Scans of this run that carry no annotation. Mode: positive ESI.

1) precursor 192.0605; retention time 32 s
major: 128.018
moderate: 146.029
minor: 82.013	86.992	100.024	105.003	110.008	118.034	151.034

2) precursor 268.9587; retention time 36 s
major: 90.976	139.036	222.977	237.009
moderate: 268.960
minor: 91.980	104.968	132.987	158.964	250.948

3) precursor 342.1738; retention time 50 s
major: 85.028	129.054	140.106	142.085
moderate: 127.039	145.049	184.071

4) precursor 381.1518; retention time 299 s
major: 381.149
moderate: 135.080	229.121	271.130	299.125	317.136	335.147	345.130	363.142
minor: 257.115

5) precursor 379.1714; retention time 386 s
major: 379.170
moderate: 361.161
minor: 107.085	119.085	143.117	187.109	297.146	315.157	333.167	343.151

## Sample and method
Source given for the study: environmental samples
Acquired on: Q Exactive
Study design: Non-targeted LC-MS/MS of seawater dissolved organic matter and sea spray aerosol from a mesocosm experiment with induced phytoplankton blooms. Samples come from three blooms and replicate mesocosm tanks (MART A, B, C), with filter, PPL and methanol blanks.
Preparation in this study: Seawater DOM extracted by PPL solid-phase extraction; aerosol samples collected on filters; LC-MS/MS on Q Exactive; 10 uL injection for DOM.
Bloom: 3
Extract: PPL solid-phase extraction
Material: seawater dissolved organic matter
Setting: BEAST 2018 mesocosm experiment
Project: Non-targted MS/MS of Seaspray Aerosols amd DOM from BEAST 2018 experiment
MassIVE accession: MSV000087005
